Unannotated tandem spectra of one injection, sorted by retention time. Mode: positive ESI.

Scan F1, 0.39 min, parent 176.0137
m/z (Th);Relative
125.003;100
106.992;45
97.008;45
55.935;40
128.951;26
158.003;26
146.962;18
135.946;11
176.013;11
78.998;9
88.969;8
153.956;6
90.948;5
125.961;5
72.938;5
158.961;4
107.951;4
70.959;3
130.066;3
148.019;2
68.913;2

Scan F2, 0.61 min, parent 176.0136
m/z (Th);Relative
125.003;100
106.992;51
97.008;48
55.935;33
158.003;25
128.951;21
146.961;18
135.945;14
176.014;12
78.998;7
153.956;7
90.948;6
125.961;6
88.969;5
107.951;5
72.938;5
130.066;4
148.018;3
70.959;3
158.962;2

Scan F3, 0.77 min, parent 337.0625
m/z (Th);Relative
337.062;100
204.025;18
132.003;12
203.077;9
146.019;8
279.057;7
175.046;6
62.983;6
138.053;4
178.009;3
160.035;3
221.088;3
164.029;3
63.997;3
72.082;3
233.053;2
61.975;2
116.892;2

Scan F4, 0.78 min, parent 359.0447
m/z (Th);Relative
359.044;100
269.048;28
62.983;26
96.922;11
132.003;9
199.991;9
301.038;8
204.025;5
146.019;4
255.033;4
287.059;4
257.048;4
226.006;3
112.896;3
232.896;3
122.925;3
134.019;2
138.053;2
114.893;2
315.055;2
160.035;2
189.061;2
243.034;1
71.021;1
253.724;1
171.911;1

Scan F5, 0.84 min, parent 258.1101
m/z (Th);Relative
104.108;100
258.110;20
125.000;14
86.097;14
60.082;10
184.074;5

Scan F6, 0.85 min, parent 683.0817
m/z (Th);Relative
390.992;100
683.082;65
300.998;17
331.055;12
184.800;4
315.077;4
50.901;4
186.161;4
307.712;3
148.838;3

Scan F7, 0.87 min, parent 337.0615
m/z (Th);Relative
337.062;100
132.003;19
204.024;12
279.056;9
203.076;8
62.982;6
178.009;6
175.046;5
138.053;5
146.019;4
233.050;3
221.087;3

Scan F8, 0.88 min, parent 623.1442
m/z (Th);Relative
331.053;100
623.137;23
56.966;18
287.054;16
243.065;11
225.055;9
305.066;9
269.046;5
130.017;3
225.969;3
142.017;3
77.894;3
122.088;3
170.037;2

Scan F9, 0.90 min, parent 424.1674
m/z (Th);Relative
132.077;100
90.056;35

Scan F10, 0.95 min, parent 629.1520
m/z (Th);Relative
337.062;100
629.153;32
315.080;13
204.025;12
132.003;12
279.056;7
203.076;7
138.053;4
175.045;4
247.066;4
146.019;4
178.009;3
217.057;3
62.983;3
233.052;2
221.088;2

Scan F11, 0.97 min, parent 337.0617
m/z (Th);Relative
337.062;100
204.025;12
132.003;12
279.057;11
203.077;8
62.983;7
138.052;5
146.019;5
233.051;4
178.009;4
175.046;3
247.066;3
221.087;2
61.975;2
221.051;2
160.035;2
261.046;1
72.082;1
164.029;1
134.019;1
77.969;1
73.020;1

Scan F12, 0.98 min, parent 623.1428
m/z (Th);Relative
331.052;100
623.136;53
56.966;51
287.055;42
243.066;24
225.054;19
305.066;16
269.044;12
199.076;10
261.076;6
142.018;5
231.067;4
160.028;4
78.922;4

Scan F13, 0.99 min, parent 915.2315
m/z (Th);Relative
331.053;100
623.137;20
287.055;15
56.966;9
225.054;7
243.065;6
305.065;4
269.044;4
199.076;3
217.086;2

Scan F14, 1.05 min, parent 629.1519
m/z (Th);Relative
337.062;100
629.151;29
315.080;13
204.024;12
132.003;10
279.056;8
203.077;6
293.098;5
132.066;5
160.060;5
175.045;4
247.067;4
62.983;3
178.009;3
146.019;3
138.052;2
233.052;2
164.029;2
72.082;2

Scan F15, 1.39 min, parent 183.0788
m/z (Th);Relative
137.079;100
166.058;47
124.048;35
120.053;29
92.058;18
148.047;16
136.076;16
123.044;13
91.055;7
96.053;6
119.050;5
95.050;4
113.964;2
165.055;2

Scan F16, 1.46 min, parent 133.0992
m/z (Th);Relative
87.100;100
86.097;22
70.074;15
69.071;5

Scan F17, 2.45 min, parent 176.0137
m/z (Th);Relative
160.076;100
125.003;22
106.992;11
97.008;9
158.003;6
132.081;5
55.935;3
115.055;2
176.014;2
78.998;2
128.951;2

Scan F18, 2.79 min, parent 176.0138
m/z (Th);Relative
125.003;100
106.992;48
97.008;43
158.003;28
55.935;17
176.014;11
128.951;11
78.998;9
146.962;7
135.946;5
102.056;5
56.050;4
90.948;3
88.969;3
153.956;3
148.076;2
120.024;2

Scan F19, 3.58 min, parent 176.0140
m/z (Th);Relative
125.003;100
106.993;45
97.008;44
158.003;22
55.935;16
176.014;12
128.951;11
78.998;9
146.962;6
135.946;6
72.938;4
153.957;4
130.065;3
56.051;3
158.061;2
107.951;2
125.962;2
88.969;2
160.966;2

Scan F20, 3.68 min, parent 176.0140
m/z (Th);Relative
125.003;100
106.993;44
97.008;43
158.003;25
55.935;18
176.014;13
78.998;10
128.951;10
146.962;9
88.969;4
102.055;3
130.065;3
135.946;3
153.956;3
90.948;3
72.938;2

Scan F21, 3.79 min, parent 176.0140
m/z (Th);Relative
125.003;100
106.993;45
97.008;40
158.003;27
55.935;17
176.014;11
128.951;11
78.998;10
146.961;10
135.946;6
153.956;5
102.056;4
72.938;3
88.969;2
158.961;2
148.019;2

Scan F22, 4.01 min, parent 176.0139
m/z (Th);Relative
125.003;100
106.993;47
97.008;43
158.003;26
55.935;18
128.951;14
78.998;11
176.014;10
146.962;8
135.946;5
102.055;4
88.969;4
153.956;3
90.949;3
125.962;3
130.066;3
72.938;3
107.951;2

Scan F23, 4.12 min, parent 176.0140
m/z (Th);Relative
125.003;100
106.993;51
97.008;47
158.003;25
55.935;19
176.014;15
128.951;11
78.998;10
146.962;7
135.945;6
102.056;3
130.008;3
107.951;3
72.938;3
158.962;3
130.066;2
153.956;2

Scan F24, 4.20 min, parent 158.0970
m/z (Th);Relative
125.003;100
97.008;67
158.097;54
106.993;43
55.935;20
78.998;11
53.040;6
128.951;5
141.019;4
135.946;3
95.050;3
146.961;3
90.949;3
141.001;2
111.969;2
72.938;2
95.086;2

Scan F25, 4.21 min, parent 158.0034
m/z (Th);Relative
125.003;100
97.008;56
106.993;42
78.998;12
55.935;11
53.040;6
95.050;4
146.962;3
141.019;3
158.004;3
72.938;2
128.951;2
111.969;2
135.946;2

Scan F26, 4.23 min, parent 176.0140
m/z (Th);Relative
125.003;100
106.993;47
97.008;45
158.003;25
55.935;11
176.014;11
78.998;10
128.951;7
146.962;4
148.019;4
102.056;3
135.946;3
153.956;3
130.066;3

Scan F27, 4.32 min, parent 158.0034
m/z (Th);Relative
125.003;100
97.008;59
106.993;43
78.998;13
55.935;10
95.050;4
53.040;3
95.086;2
148.019;2
72.938;2
141.019;2

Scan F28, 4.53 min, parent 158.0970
m/z (Th);Relative
125.003;100
158.097;72
97.008;67
106.993;43
55.935;14
78.998;13
141.019;4
70.066;3
53.039;3
120.024;3
148.019;3
128.951;3
130.009;3
112.077;2
72.938;2
135.946;2
95.050;2
95.086;2
72.045;2
146.962;2

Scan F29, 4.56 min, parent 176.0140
m/z (Th);Relative
125.003;100
106.993;50
97.008;46
158.003;24
176.014;15
78.998;10
55.935;5
130.008;5
148.019;5
102.056;4
128.951;3
64.893;3
130.065;3
120.025;3
97.939;2

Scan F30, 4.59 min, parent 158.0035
m/z (Th);Relative
125.003;100
97.008;66
106.993;46
130.066;14
78.998;13
55.935;7
132.081;4
148.019;4
141.018;4
130.009;3
95.050;3
158.003;3
112.076;3
53.040;3
95.086;3
120.024;3
141.001;2

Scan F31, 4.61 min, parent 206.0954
m/z (Th);Relative
189.075;100
147.064;64
119.069;18
146.060;17
145.085;16
160.096;7
118.066;7
133.085;7
171.063;5
188.071;3
143.069;2

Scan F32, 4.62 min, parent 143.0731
m/z (Th);Relative
143.073;100
120.024;36
69.034;35
125.024;16
109.987;13
97.008;12
73.939;11
110.093;11

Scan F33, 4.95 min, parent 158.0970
m/z (Th);Relative
158.097;100
125.003;99
97.008;66
106.993;41
78.998;13
55.935;9
148.019;6
130.008;6
141.019;5
95.086;3
112.113;3
120.024;3
128.952;3
53.040;2
60.987;2
69.071;2
130.066;2

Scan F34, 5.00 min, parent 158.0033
m/z (Th);Relative
125.003;100
97.008;69
106.993;45
78.998;16
130.008;7
148.019;7
55.935;4
130.065;4
95.086;4
120.024;3
60.987;3
112.113;2
95.050;2
53.039;2

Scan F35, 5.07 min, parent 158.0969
m/z (Th);Relative
158.097;100
125.003;92
97.008;56
106.993;43
78.998;11
55.935;7
148.018;7
130.008;5
141.018;5
120.024;4
112.113;2
112.076;2

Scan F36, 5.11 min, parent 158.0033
m/z (Th);Relative
125.003;100
97.008;68
106.993;41
78.998;13
130.009;8
148.019;7
120.024;5
55.935;4
141.019;4
53.039;3
95.086;2
71.050;2

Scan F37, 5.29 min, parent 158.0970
m/z (Th);Relative
158.097;100
125.003;80
97.008;55
106.993;34
78.998;10
148.018;8
141.018;7
130.008;4
55.935;4
120.024;4
93.037;3
130.066;2
70.066;2
72.938;2

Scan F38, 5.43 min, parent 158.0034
m/z (Th);Relative
125.003;100
97.008;74
106.993;44
78.998;12
148.019;11
130.008;10
120.024;7
130.065;6
55.935;5
141.019;3
112.113;3
112.076;3

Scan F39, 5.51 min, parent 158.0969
m/z (Th);Relative
158.097;100
125.003;72
97.008;49
106.993;30
78.998;11
148.019;9
130.008;6
141.019;6
120.024;5
55.935;3
95.086;2
58.066;2
93.038;2
95.050;1

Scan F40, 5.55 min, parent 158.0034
m/z (Th);Relative
125.003;100
97.008;65
106.993;46
78.998;14
148.019;11
130.008;10
120.024;7
141.019;5
158.003;3
55.935;3
53.040;3
93.037;2
95.050;2
112.076;2

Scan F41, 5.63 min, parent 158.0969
m/z (Th);Relative
158.097;100
125.003;71
97.008;47
106.993;31
78.998;14
130.008;7
148.019;7
141.019;6
120.024;4
55.935;3
95.086;2
72.045;2
112.113;2
93.038;2

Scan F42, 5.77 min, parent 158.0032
m/z (Th);Relative
125.003;100
97.008;74
106.993;54
78.998;15
148.019;11
130.009;11
120.024;8
141.018;5
55.935;5
158.003;4
95.086;3
70.066;3
53.039;2
93.037;2
75.935;2

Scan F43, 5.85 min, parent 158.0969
m/z (Th);Relative
158.097;100
125.003;66
97.008;43
106.992;33
78.998;9
148.019;8
120.024;6
130.008;5
141.019;4
55.935;3
95.086;2
58.066;1
117.960;1
79.002;1

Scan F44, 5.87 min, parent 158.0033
m/z (Th);Relative
125.003;100
97.008;65
106.993;41
78.998;14
148.019;13
130.008;10
120.024;7
141.018;5
55.935;3
95.086;3
158.003;3
53.039;2

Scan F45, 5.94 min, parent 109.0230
m/z (Th);Relative
67.055;100
68.921;36
81.071;35
69.005;29

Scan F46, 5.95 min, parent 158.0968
m/z (Th);Relative
158.097;100
125.003;69
97.008;52
106.993;34
78.998;11
148.019;11
130.008;9
141.018;8
120.024;5
95.086;3
55.935;3
58.066;2
72.045;2
70.066;2
117.959;2

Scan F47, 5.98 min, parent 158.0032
m/z (Th);Relative
125.003;100
97.008;60
106.993;45
78.998;14
148.019;12
130.008;11
120.024;8
141.019;5
112.076;4
95.086;3
55.935;3
112.113;2
53.040;2

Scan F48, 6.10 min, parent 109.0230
m/z (Th);Relative
67.055;100
81.071;43
51.954;26

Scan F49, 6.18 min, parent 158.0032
m/z (Th);Relative
125.003;100
97.008;74
106.993;51
148.019;17
78.998;16
130.008;10
120.024;9
112.113;5
55.935;4
141.018;4
117.960;3
95.086;2
58.066;2
60.987;2

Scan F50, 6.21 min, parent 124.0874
m/z (Th);Relative
124.088;100
112.040;48
96.045;38
72.042;12

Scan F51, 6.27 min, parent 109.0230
m/z (Th);Relative
67.055;100
68.921;69
81.071;36
90.949;33

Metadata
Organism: Mus musculus
Instrument: Q Exactive
Preparation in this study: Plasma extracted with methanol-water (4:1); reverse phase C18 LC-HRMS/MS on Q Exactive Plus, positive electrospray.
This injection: treatment: antibiotics; method: C18 positive, Q Exactive Plus; strain: C57Bl/6j; material: blood plasma; extract: methanol-water (4:1); health: healthy
Data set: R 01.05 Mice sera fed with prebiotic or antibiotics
